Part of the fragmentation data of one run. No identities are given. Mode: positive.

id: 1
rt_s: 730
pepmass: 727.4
masses: [227.0, 320.9, 567.6, 685.4, 686.4, 687.4, 688.4, 725.5, 727.5]
heights: [4, 2, 2, 100, 45, 18, 4, 2, 12]

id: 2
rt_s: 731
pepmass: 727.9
masses: [227.0, 685.4, 686.4, 686.6, 687.4, 688.4, 703.4, 725.5, 727.5, 727.8, 728.0]
heights: [5, 100, 52, 3, 12, 3, 2, 2, 6, 2, 5]

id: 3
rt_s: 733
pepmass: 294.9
masses: [91.0, 153.7, 159.0, 160.1, 161.1, 191.1, 226.0, 227.0, 228.0, 230.0, 270.1, 293.2, 293.2, 293.2]
heights: [17, 11, 100, 19, 6, 11, 6, 55, 8, 7, 7, 6, 8, 5]

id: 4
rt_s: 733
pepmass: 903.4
masses: [66.8, 159.0, 219.1, 227.0, 294.9, 362.9, 365.2, 383.3, 430.9, 492.3, 516.3, 519.2, 548.3, 566.9, 575.3, 593.2, 623.3, 634.9, 635.9, 661.3, 702.9, 731.3, 770.8, 838.8, 883.5, 901.5, 901.6, 903.6]
heights: [9, 23, 9, 100, 16, 40, 7, 7, 24, 11, 10, 10, 11, 9, 10, 8, 7, 13, 7, 16, 23, 8, 15, 16, 10, 7, 10, 32]

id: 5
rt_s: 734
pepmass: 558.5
masses: [135.0, 227.0, 296.3, 298.9, 352.9, 353.1, 354.9, 355.2, 357.2, 362.9, 385.8, 420.0, 420.9, 423.2, 451.0, 516.5, 524.4, 524.9, 544.6, 554.9, 555.4, 555.4, 555.6, 555.8, 556.3, 556.6, 558.3, 558.6]
heights: [4, 9, 5, 4, 4, 4, 4, 4, 4, 9, 4, 4, 6, 4, 3, 9, 4, 3, 3, 3, 7, 4, 6, 4, 4, 7, 4, 100]

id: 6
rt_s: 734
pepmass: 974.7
masses: [159.0, 227.0, 228.0, 229.0, 294.9, 295.9, 309.1, 352.9, 362.9, 422.9, 428.9, 430.9, 466.5, 467.5, 480.5, 481.5, 494.6, 566.9, 634.9, 702.9, 703.9, 704.9, 770.9, 771.9, 838.8, 906.8, 907.3, 972.8]
heights: [30, 100, 9, 10, 17, 8, 9, 10, 76, 8, 10, 39, 28, 19, 8, 13, 10, 10, 23, 18, 9, 9, 10, 9, 30, 8, 8, 9]

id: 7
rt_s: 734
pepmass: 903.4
masses: [159.0, 201.1, 227.0, 279.2, 294.9, 357.2, 360.2, 362.9, 430.9, 431.9, 473.2, 498.9, 519.2, 520.2, 521.3, 566.9, 576.3, 591.3, 606.3, 607.3, 624.3, 631.1, 634.9, 661.3, 702.9, 763.7, 770.8, 903.6]
heights: [28, 10, 100, 9, 24, 10, 9, 52, 36, 10, 9, 16, 10, 13, 9, 27, 12, 13, 11, 18, 10, 11, 41, 25, 22, 9, 21, 28]

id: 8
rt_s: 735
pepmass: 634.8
masses: [137.5, 159.0, 227.0, 228.0, 283.3, 294.9, 329.2, 337.4, 362.9, 363.9, 364.9, 430.9, 431.0, 431.9, 433.8, 454.7, 482.6, 494.6, 498.9, 566.9, 631.5, 631.6, 632.4, 634.4, 634.5, 634.6, 634.7, 634.9]
heights: [4, 28, 84, 9, 5, 18, 7, 4, 87, 7, 12, 100, 6, 9, 4, 5, 4, 4, 20, 10, 6, 6, 5, 5, 24, 7, 5, 5]

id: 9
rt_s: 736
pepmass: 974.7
masses: [91.0, 159.0, 227.0, 228.0, 242.9, 294.9, 362.9, 430.9, 433.3, 466.5, 467.5, 494.6, 495.6, 498.9, 501.1, 530.2, 537.6, 538.6, 566.9, 634.9, 702.9, 704.9, 770.9, 834.8, 838.8, 864.8, 904.6, 974.5]
heights: [7, 17, 100, 11, 8, 10, 43, 35, 7, 15, 21, 22, 8, 14, 13, 10, 7, 8, 14, 22, 22, 8, 9, 8, 13, 8, 8, 10]

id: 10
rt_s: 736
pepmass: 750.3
masses: [159.0, 216.9, 226.9, 243.9, 244.2, 270.3, 315.2, 343.2, 362.9, 430.9, 431.9, 483.6, 555.2, 653.3, 663.9, 685.4, 686.4, 694.4, 709.4, 710.4, 711.4, 712.4, 746.1, 746.8, 747.7, 747.8, 750.4, 750.5]
heights: [5, 5, 15, 5, 7, 5, 5, 7, 5, 13, 5, 5, 5, 5, 5, 15, 6, 7, 100, 36, 57, 22, 6, 24, 6, 14, 9, 5]

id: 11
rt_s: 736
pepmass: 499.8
masses: [47.7, 66.7, 91.0, 91.9, 103.2, 145.8, 159.0, 184.9, 190.0, 226.9, 227.0, 228.0, 229.0, 362.9, 384.1, 418.1, 419.0, 430.9, 494.6, 496.3, 496.6, 497.2, 497.3, 497.3, 497.6, 497.6, 497.8, 499.5]
heights: [5, 4, 5, 5, 4, 4, 20, 6, 4, 4, 100, 15, 5, 18, 4, 4, 4, 5, 4, 4, 37, 4, 8, 4, 18, 4, 5, 5]

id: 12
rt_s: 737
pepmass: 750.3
masses: [176.0, 201.2, 227.0, 231.1, 279.1, 352.9, 379.9, 430.9, 494.6, 532.0, 583.9, 610.9, 686.4, 693.3, 696.4, 709.4, 709.5, 710.4, 711.4, 712.4, 713.4, 746.8, 747.5, 747.7, 747.9, 748.7, 750.4, 750.6]
heights: [7, 7, 16, 7, 6, 11, 6, 6, 14, 7, 11, 7, 7, 7, 14, 100, 10, 75, 69, 16, 7, 29, 7, 7, 14, 7, 11, 10]

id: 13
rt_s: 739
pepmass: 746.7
masses: [100.1, 144.1, 159.0, 217.0, 227.0, 231.2, 271.0, 274.2, 294.9, 311.9, 336.9, 373.2, 430.9, 447.9, 474.9, 498.9, 539.7, 551.3, 591.9, 683.5, 709.4, 710.4, 711.4, 742.8, 743.5, 744.8, 746.6, 746.8]
heights: [10, 7, 12, 7, 9, 7, 6, 6, 6, 7, 7, 6, 7, 12, 9, 6, 6, 6, 6, 6, 100, 35, 26, 7, 7, 11, 7, 37]

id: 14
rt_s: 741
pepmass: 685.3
masses: [109.0, 159.0, 179.1, 227.0, 235.9, 256.2, 271.0, 300.3, 335.4, 336.8, 343.1, 362.8, 362.9, 371.2, 379.9, 389.9, 431.9, 587.3, 613.3, 618.3, 622.9, 653.0, 667.7, 682.6, 683.4, 683.5, 685.4, 685.6]
heights: [1, 2, 1, 3, 1, 1, 1, 1, 1, 1, 1, 1, 1, 1, 1, 1, 1, 1, 1, 1, 1, 1, 1, 1, 2, 1, 100, 1]

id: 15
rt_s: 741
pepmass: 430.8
masses: [65.0, 94.0, 156.9, 159.0, 226.3, 227.0, 227.0, 228.0, 228.0, 229.0, 252.9, 311.3, 361.0, 362.9, 363.0, 364.9, 383.2, 387.2, 428.2, 428.3, 428.3, 429.2, 429.3]
heights: [6, 4, 3, 15, 3, 100, 4, 14, 4, 6, 4, 3, 3, 8, 3, 3, 3, 4, 3, 4, 5, 4, 3]

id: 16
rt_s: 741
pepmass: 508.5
masses: [190.8, 201.0, 226.9, 242.3, 253.2, 254.3, 256.3, 270.3, 282.3, 284.3, 284.3, 330.8, 347.3, 371.2, 380.4, 454.0, 464.5, 465.5, 469.8, 473.9, 474.8, 492.5, 492.7, 505.5, 506.6, 508.3, 508.6, 508.7]
heights: [2, 3, 2, 2, 2, 2, 2, 6, 2, 3, 2, 2, 2, 3, 2, 2, 3, 2, 2, 2, 2, 2, 2, 2, 4, 2, 100, 2]

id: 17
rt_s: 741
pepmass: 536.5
masses: [116.1, 160.0, 172.9, 205.1, 226.9, 229.2, 231.0, 243.9, 261.1, 280.3, 284.3, 296.3, 307.3, 346.0, 381.6, 430.9, 455.3, 464.5, 469.3, 492.5, 494.5, 532.1, 533.3, 533.5, 533.6, 533.8, 534.5, 536.6]
heights: [6, 7, 4, 5, 4, 5, 6, 4, 5, 4, 11, 5, 5, 6, 4, 5, 5, 5, 6, 5, 9, 5, 5, 6, 5, 7, 5, 100]

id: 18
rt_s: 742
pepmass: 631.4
masses: [114.0, 157.0, 159.0, 182.2, 227.0, 231.1, 252.9, 262.6, 295.0, 319.2, 320.2, 323.4, 329.2, 339.3, 345.4, 362.9, 363.2, 375.3, 429.0, 430.9, 433.3, 498.9, 536.6, 582.4, 628.4, 628.5, 631.2, 631.5]
heights: [6, 5, 42, 5, 69, 5, 7, 5, 6, 5, 6, 5, 5, 6, 5, 26, 6, 5, 5, 25, 5, 8, 6, 6, 5, 5, 6, 100]

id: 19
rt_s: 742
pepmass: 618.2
masses: [159.0, 204.0, 227.0, 259.1, 294.9, 297.1, 301.0, 315.1, 316.1, 317.1, 318.1, 333.1, 334.1, 335.1, 341.2, 434.9, 521.2, 522.2, 523.2, 524.2, 562.2, 564.2, 577.3, 577.4, 578.3, 579.3, 615.6, 616.6]
heights: [17, 11, 22, 10, 10, 11, 21, 92, 10, 57, 13, 93, 19, 73, 11, 11, 96, 36, 49, 14, 19, 13, 100, 11, 21, 46, 13, 11]

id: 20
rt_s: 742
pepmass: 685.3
masses: [78.6, 214.2, 227.0, 244.0, 294.9, 298.8, 362.9, 396.0, 430.9, 520.6, 551.3, 551.4, 620.5, 643.5, 652.2, 653.2, 664.5, 677.4, 681.1, 681.6, 682.7, 683.4, 683.4, 683.5, 683.6, 685.4, 685.5, 685.7]
heights: [1, 1, 3, 1, 1, 1, 3, 1, 1, 1, 1, 1, 1, 1, 1, 1, 1, 1, 1, 1, 2, 1, 3, 1, 1, 100, 2, 1]

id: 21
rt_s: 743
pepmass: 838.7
masses: [117.9, 159.0, 227.0, 227.0, 294.9, 296.1, 321.2, 362.9, 363.9, 430.9, 431.5, 431.9, 442.4, 456.9, 498.9, 532.9, 566.9, 585.9, 612.4, 632.4, 634.9, 698.5, 702.9, 770.6, 771.9, 772.8, 838.6, 838.8]
heights: [5, 24, 100, 6, 8, 4, 5, 24, 9, 14, 4, 6, 5, 5, 11, 5, 37, 4, 5, 4, 16, 5, 23, 5, 9, 6, 7, 6]

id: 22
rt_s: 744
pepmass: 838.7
masses: [92.0, 154.1, 159.0, 163.1, 171.3, 201.1, 227.0, 228.0, 228.9, 294.9, 295.4, 298.9, 362.9, 407.4, 430.9, 431.9, 498.9, 504.8, 566.9, 612.5, 633.5, 634.9, 641.1, 702.9, 703.9, 704.9, 770.8, 835.7]
heights: [5, 7, 9, 5, 7, 6, 100, 16, 9, 7, 9, 7, 29, 7, 17, 8, 20, 5, 18, 6, 6, 22, 6, 46, 7, 6, 12, 10]

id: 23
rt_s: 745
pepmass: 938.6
masses: [129.9, 138.6, 159.0, 227.0, 278.2, 294.9, 303.0, 362.9, 420.9, 430.9, 471.3, 494.6, 498.9, 535.2, 581.2, 606.3, 627.5, 634.9, 660.3, 702.9, 724.5, 732.9, 770.8, 834.8, 869.9, 872.8, 904.6, 935.5]
heights: [9, 7, 10, 100, 7, 13, 7, 30, 10, 24, 7, 11, 16, 8, 8, 8, 8, 9, 9, 20, 7, 12, 15, 10, 7, 9, 8, 11]

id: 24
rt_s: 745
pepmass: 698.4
masses: [159.0, 199.0, 203.1, 227.0, 286.3, 294.9, 311.3, 347.0, 362.9, 363.9, 430.9, 498.9, 561.1, 564.9, 566.9, 626.1, 632.5, 633.5, 634.9, 656.4, 658.4, 665.4, 695.5, 695.5, 696.0, 696.6, 696.7, 698.5]
heights: [16, 8, 7, 100, 7, 19, 16, 6, 23, 6, 48, 22, 6, 8, 30, 6, 6, 10, 9, 8, 6, 7, 9, 7, 8, 9, 7, 16]

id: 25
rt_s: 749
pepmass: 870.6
masses: [75.8, 159.0, 159.1, 216.9, 227.0, 227.0, 229.0, 245.0, 329.2, 352.9, 362.9, 430.9, 466.5, 498.9, 533.3, 534.3, 566.9, 566.9, 592.3, 593.3, 594.3, 595.3, 677.8, 702.9, 735.7, 770.8, 838.8, 838.9]
heights: [9, 22, 9, 7, 100, 8, 12, 8, 7, 8, 18, 17, 11, 9, 11, 10, 15, 8, 12, 26, 20, 8, 9, 9, 8, 12, 17, 10]

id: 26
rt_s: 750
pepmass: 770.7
masses: [63.2, 85.4, 91.0, 106.3, 111.3, 159.0, 227.0, 249.1, 263.1, 266.1, 287.1, 293.0, 305.2, 360.9, 362.9, 363.0, 363.9, 430.9, 498.9, 499.9, 507.1, 510.6, 556.9, 566.9, 634.9, 636.9, 667.0, 702.9]
heights: [6, 4, 5, 4, 6, 31, 100, 5, 5, 4, 5, 4, 4, 4, 36, 5, 7, 35, 39, 4, 4, 4, 5, 24, 26, 5, 4, 16]

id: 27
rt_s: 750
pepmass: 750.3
masses: [159.0, 179.1, 227.0, 254.2, 284.1, 298.9, 356.3, 362.9, 363.0, 367.2, 388.6, 403.2, 430.9, 465.2, 474.9, 475.3, 494.5, 494.6, 508.6, 641.1, 693.3, 709.4, 710.4, 711.4, 712.4, 746.8, 747.8, 748.7]
heights: [15, 8, 36, 9, 9, 8, 9, 9, 9, 13, 8, 9, 8, 8, 8, 8, 9, 15, 9, 9, 11, 100, 57, 67, 29, 19, 22, 9]

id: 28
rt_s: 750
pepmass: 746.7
masses: [136.1, 191.2, 201.0, 216.9, 226.9, 266.1, 371.2, 390.7, 430.9, 467.9, 473.9, 521.2, 542.9, 610.9, 614.0, 693.4, 708.4, 709.2, 709.4, 710.4, 711.4, 742.5, 743.5, 743.6, 744.8, 746.5, 746.8, 747.0]
heights: [11, 11, 12, 17, 18, 8, 9, 9, 11, 10, 8, 10, 9, 9, 9, 11, 12, 11, 100, 38, 9, 9, 9, 9, 13, 13, 61, 10]

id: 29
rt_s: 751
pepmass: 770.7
masses: [76.1, 158.9, 159.9, 226.9, 227.9, 263.1, 294.9, 295.9, 354.0, 362.6, 362.9, 371.1, 430.5, 430.8, 431.8, 432.8, 498.6, 498.8, 499.8, 500.8, 526.8, 539.5, 566.8, 634.8, 702.8, 703.8, 770.4, 770.7]
heights: [4, 21, 4, 100, 7, 7, 5, 4, 4, 5, 25, 11, 4, 29, 5, 6, 4, 14, 5, 4, 4, 4, 16, 20, 8, 4, 4, 4]

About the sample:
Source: Cyanobacteria
Instrument: maXis
Preparation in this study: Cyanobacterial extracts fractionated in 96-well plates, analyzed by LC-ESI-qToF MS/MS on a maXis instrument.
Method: LC-ESI-qToF MS/MS, maXis
Data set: Cyanobacteria
